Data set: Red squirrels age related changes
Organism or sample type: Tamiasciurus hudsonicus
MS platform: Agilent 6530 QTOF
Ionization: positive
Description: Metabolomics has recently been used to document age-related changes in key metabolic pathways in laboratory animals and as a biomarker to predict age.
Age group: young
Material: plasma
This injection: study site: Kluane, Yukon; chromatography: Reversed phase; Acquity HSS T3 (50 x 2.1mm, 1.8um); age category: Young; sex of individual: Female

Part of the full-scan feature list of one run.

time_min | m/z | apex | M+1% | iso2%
21.55 | 339.194 | 6.7e3 | 20 | -
21.55 | 777.400 | 2.7e3 | - | -
21.55 | 299.201 | 1.8e3 | - | -
21.57 | 293.209 | 5.9e3 | 19 | -
21.57 | 313.235 | 5.1e3 | 21 | -
21.58 | 426.358 | 3.7e3 | - | -
21.58 | 126.983 | 2.7e3 | - | -
21.59 | 349.235 | 5.0e3 | 20 | -
21.60 | 295.223 | 5.7e3 | - | -
21.60 | 455.313 | 3.0e3 | 37 | -
21.60 | 443.263 | 2.5e3 | - | -
21.61 | 317.209 | 5.5e3 | 23 | -
21.63 | 301.218 | 2.7e3 | - | -
21.64 | 253.631 | 2.7e3 | - | -
21.65 | 343.223 | 5.4e3 | 22 | -
21.65 | 341.209 | 3.2e3 | - | -
21.65 | 287.238 | 2.3e3 | - | -
21.65 | 368.352 | 1.8e3 | - | -
21.65 | 343.225 | 5.0e3 | 24 | -
21.65 | 357.262 | 2.5e3 | - | -
21.65 | 440.315 | 2.0e3 | - | -
21.67 | 158.998 | 2.8e3 | - | -
21.67 | 443.254 | 2.8e3 | - | -
21.67 | 280.236 | 1.9e3 | - | -
21.68 | 341.213 | 3.1e3 | - | -
21.70 | 325.215 | 4.3e3 | - | -
21.70 | 399.237 | 2.7e3 | - | -
21.70 | 255.233 | 1.9e3 | - | -
21.70 | 295.225 | 6.4e3 | - | -
21.70 | 282.279 | 2.2e3 | - | -
21.70 | 277.214 | 2.1e3 | - | -
21.71 | 287.626 | 2.0e3 | - | -
21.72 | 293.210 | 4.4e3 | 20 | -
21.72 | 237.187 | 2.0e3 | - | -
21.75 | 429.298 | 7.1e3 | 25 | -
21.75 | 182.983 | 2.7e3 | - | -
21.76 | 476.278 | 5.8e3 | 36 | -
21.76 | 516.308 | 1.7e3 | 37 | -
21.78 | 322.271 | 6.9e3 | - | -
21.78 | 323.246 | 2.2e3 | - | -
21.78 | 110.009 | 1.9e3 | - | -
21.79 | 287.223 | 5.9e3 | 20 | -
21.79 | 304.247 | 4.8e3 | - | -
21.79 | 320.233 | 3.1e3 | - | -
21.79 | 305.246 | 2.4e3 | 24 | -
21.80 | 427.284 | 3.7e3 | 33 | -
21.80 | 126.983 | 2.9e3 | - | -
21.81 | 286.273 | 2.5e3 | - | -
21.81 | 410.326 | 2.2e3 | - | -
21.82 | 293.213 | 3.2e3 | - | -
21.82 | 295.221 | 2.1e3 | - | -
21.83 | 430.389 | 7.5e3 | 28 | -
21.83 | 343.223 | 7.1e3 | 28 | -
21.83 | 281.247 | 4.6e3 | - | -
21.83 | 402.239 | 2.8e3 | - | -
21.83 | 303.233 | 1.9e3 | - | -
21.84 | 327.150 | 7.9e3 | 23 | -
21.84 | 439.310 | 6.4e3 | 29 | -
21.84 | 296.132 | 5.7e3 | 23 | -
21.84 | 298.136 | 5.4e3 | - | -
21.84 | 285.138 | 4.8e3 | - | -
21.84 | 361.235 | 4.0e3 | 36 | -
21.84 | 581.436 | 3.6e3 | 34 | -
21.84 | 559.457 | 3.0e3 | - | -
21.84 | 140.583 | 2.9e3 | - | -
21.84 | 394.208 | 2.8e3 | - | -
21.84 | 474.263 | 2.7e3 | - | -
21.84 | 506.324 | 2.0e3 | - | -
21.85 | 307.228 | 2.9e3 | - | -
21.86 | 608.288 | 4.6e3 | 33 | -
21.86 | 592.249 | 2.3e3 | - | -
21.86 | 566.279 | 1.7e3 | - | -
21.86 | 598.265 | 5.5e3 | 30 | -
21.86 | 548.290 | 4.6e3 | 55 | -
21.86 | 104.107 | 4.5e3 | - | -
21.86 | 602.277 | 3.8e3 | 51 | -
21.86 | 459.746 | 3.3e3 | - | -
21.87 | 287.626 | 8.1e3 | 31 | -
21.87 | 545.285 | 5.3e3 | 47 | -
21.87 | 798.961 | 4.2e3 | 101 | -
21.87 | 556.281 | 3.8e3 | 55 | -
21.87 | 288.624 | 3.8e3 | - | -
21.87 | 544.782 | 2.6e3 | - | -
21.87 | 804.940 | 2.6e3 | 71 | -
21.87 | 902.518 | 2.4e3 | - | -
21.88 | 482.325 | 7.8e3 | 29 | -
21.88 | 286.626 | 5.5e3 | - | -
21.88 | 504.306 | 3.1e3 | 33 | -
21.88 | 574.255 | 1.8e3 | - | -
21.89 | 993.598 | 2.1e3 | - | -
21.89 | 427.764 | 1.7e3 | - | -
21.90 | 498.261 | 8.3e3 | 25 | -
21.90 | 428.373 | 5.2e3 | 37 | -
21.91 | 467.743 | 7.2e3 | 57 | -
21.91 | 940.491 | 4.5e3 | 62 | -
21.91 | 425.218 | 2.3e3 | - | -
21.91 | 257.616 | 2.0e3 | - | -
21.91 | 656.844 | 1.8e3 | 92 | -
21.91 | 301.217 | 5.1e3 | - | -
21.91 | 361.210 | 3.9e3 | - | -
21.91 | 464.154 | 2.8e3 | - | -
21.91 | 289.185 | 2.5e3 | - | -
21.92 | 209.085 | 7.2e3 | 20 | -
21.92 | 795.368 | 7.0e3 | 44 | 22
21.92 | 193.017 | 6.4e3 | - | -
21.92 | 476.163 | 6.2e3 | - | -
21.92 | 801.385 | 4.7e3 | - | -
21.92 | 423.182 | 3.6e3 | 21 | -
21.92 | 478.160 | 3.2e3 | - | -
21.92 | 813.343 | 3.0e3 | - | -
21.92 | 474.160 | 2.8e3 | - | -
21.92 | 697.433 | 2.8e3 | - | -
21.92 | 120.996 | 2.7e3 | - | -
21.92 | 435.138 | 2.6e3 | - | -
21.92 | 587.792 | 2.3e3 | 60 | -
21.92 | 823.369 | 2.0e3 | 48 | -
21.92 | 811.340 | 1.8e3 | 45 | -
21.92 | 229.600 | 1.7e3 | - | -
21.93 | 751.444 | 1.9e3 | - | -
21.93 | 715.412 | 1.9e3 | - | -
21.94 | 429.300 | 3.1e3 | 27 | -
21.94 | 309.225 | 2.6e3 | - | -
21.94 | 295.224 | 2.4e3 | - | -
21.95 | 333.244 | 2.9e3 | - | -
21.95 | 337.214 | 2.5e3 | - | -
21.95 | 266.639 | 2.3e3 | 38 | -
21.96 | 431.314 | 6.0e3 | 29 | -
21.96 | 297.241 | 4.6e3 | - | -
21.96 | 457.292 | 2.4e3 | - | -
21.96 | 302.223 | 1.7e3 | - | -
21.96 | 402.354 | 2.2e3 | - | -
21.97 | 431.319 | 5.8e3 | 30 | -
21.97 | 453.302 | 3.3e3 | 37 | -
21.97 | 126.086 | 2.1e3 | - | -
21.97 | 140.962 | 2.1e3 | - | -
21.97 | 279.231 | 2.0e3 | - | -
21.98 | 443.309 | 2.7e3 | - | -
21.98 | 142.988 | 2.0e3 | - | -
22.00 | 600.280 | 5.0e3 | - | -
22.00 | 602.277 | 2.1e3 | - | -
22.01 | 802.487 | 6.2e3 | - | -
22.01 | 287.633 | 6.1e3 | - | -
22.01 | 604.294 | 4.7e3 | - | -
22.01 | 289.634 | 4.5e3 | - | -
22.01 | 610.310 | 3.5e3 | - | -
22.01 | 270.279 | 2.9e3 | - | -
22.01 | 802.990 | 2.7e3 | - | -
22.01 | 287.135 | 2.7e3 | - | -
22.01 | 240.099 | 1.9e3 | - | -
22.01 | 808.468 | 1.8e3 | - | -
22.01 | 550.303 | 1.7e3 | - | -
22.01 | 548.304 | 6.0e3 | 62 | -
22.01 | 798.974 | 5.6e3 | 90 | -
22.01 | 104.107 | 3.4e3 | - | -
22.01 | 558.295 | 3.0e3 | - | -
22.01 | 287.131 | 2.4e3 | - | -
22.01 | 487.325 | 2.3e3 | 47 | -
22.01 | 573.308 | 2.2e3 | 56 | -
22.01 | 547.801 | 2.0e3 | - | -
22.01 | 549.794 | 1.9e3 | - | -
22.01 | 271.659 | 1.7e3 | - | -
22.02 | 289.630 | 4.0e3 | 48 | -
22.02 | 560.297 | 3.3e3 | 54 | -
22.02 | 813.982 | 2.6e3 | 108 | -
22.02 | 559.299 | 2.3e3 | 43 | -
22.02 | 810.974 | 2.3e3 | - | -
22.02 | 605.284 | 1.6e3 | 63 | -
22.03 | 551.312 | 7.1e3 | 24 | 9
22.03 | 531.342 | 2.4e3 | - | -
22.03 | 375.252 | 1.8e3 | - | -
22.04 | 500.276 | 7.9e3 | 31 | -
22.04 | 300.635 | 5.1e3 | 35 | -
22.04 | 258.623 | 3.0e3 | - | -
22.04 | 563.313 | 2.8e3 | 63 | -
22.04 | 301.631 | 2.3e3 | - | -
22.04 | 299.633 | 2.2e3 | - | -
22.05 | 260.639 | 7.7e3 | 32 | -
22.05 | 569.341 | 6.7e3 | - | -
22.05 | 590.322 | 6.6e3 | 35 | -
22.05 | 382.272 | 5.9e3 | - | -
22.05 | 301.135 | 2.4e3 | - | -
22.05 | 303.647 | 2.3e3 | - | -
22.05 | 624.280 | 1.8e3 | - | -
22.05 | 628.292 | 1.8e3 | - | -
22.06 | 343.194 | 5.7e3 | - | -
22.06 | 363.308 | 2.1e3 | - | -
22.06 | 380.333 | 1.8e3 | - | -
22.06 | 524.278 | 5.3e3 | - | -
22.06 | 386.295 | 3.7e3 | - | -
22.06 | 270.624 | 3.2e3 | - | -
22.07 | 526.294 | 7.0e3 | - | -
22.07 | 305.244 | 4.0e3 | 29 | -
22.08 | 99.970 | 5.6e3 | - | -
22.08 | 142.988 | 2.7e3 | - | -
22.08 | 168.982 | 1.7e3 | - | -
22.09 | 424.363 | 6.8e3 | 27 | -
22.09 | 438.356 | 3.4e3 | - | -
22.09 | 116.986 | 3.2e3 | - | -
22.09 | 182.984 | 2.4e3 | - | -
22.09 | 110.009 | 2.3e3 | - | -
